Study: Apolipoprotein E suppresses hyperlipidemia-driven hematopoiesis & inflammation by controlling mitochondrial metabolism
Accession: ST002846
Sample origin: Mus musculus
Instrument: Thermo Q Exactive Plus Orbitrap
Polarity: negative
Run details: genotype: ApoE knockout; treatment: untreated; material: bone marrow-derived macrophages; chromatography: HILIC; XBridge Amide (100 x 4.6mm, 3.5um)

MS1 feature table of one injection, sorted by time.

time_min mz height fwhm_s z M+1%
8.07 229.0718 2.9e5 19 - -
8.07 193.8157 2.7e5 13 - -
8.07 180.0435 2.4e5 10 - -
8.07 158.0460 1.8e5 12 - -
8.07 271.0409 1.7e5 17 - -
8.07 160.9077 1.7e5 45 - -
8.07 249.0406 1.6e5 12 - -
8.07 300.0677 1.6e5 13 - -
8.07 301.1296 1.6e5 10 - -
8.07 422.1391 1.5e5 7 - -
8.07 156.8659 1.4e5 15 - -
8.07 319.0080 1.1e5 12 - -
8.07 245.0666 1.0e5 34 - -
8.07 148.0497 9.4e4 7 - -
8.07 224.0333 8.8e4 9 - -
8.07 188.9816 8.6e4 9 - -
8.07 119.0388 8.4e4 25 - -
8.07 233.1031 8.0e4 17 - -
8.07 212.9282 7.8e4 8 - -
8.07 235.0612 7.3e4 18 - -
8.10 120.0383 5.8e5 49 - -
8.10 151.0613 5.7e5 15 - -
8.10 163.0613 3.5e5 15 - -
8.10 206.0025 2.3e5 12 - -
8.10 186.0177 1.8e5 10 - -
8.10 130.0924 1.4e5 35 - -
8.10 273.0565 1.1e5 17 - -
8.10 119.0306 9.0e4 39 - -
8.10 211.0823 7.1e4 10 - -
8.13 96.9697 6.2e5 25 - -
8.13 83.0254 5.2e5 64 - -
8.13 196.0729 2.8e5 10 - -
8.13 246.0207 2.4e5 12 - -
8.13 236.9528 2.1e5 17 - -
8.13 362.1018 1.8e5 13 - -
8.13 221.9763 1.8e5 12 - -
8.13 122.0248 1.4e5 81 - -
8.13 286.9120 1.4e5 20 - -
8.13 269.1030 1.2e5 14 - -
8.13 277.0961 9.4e4 8 - -
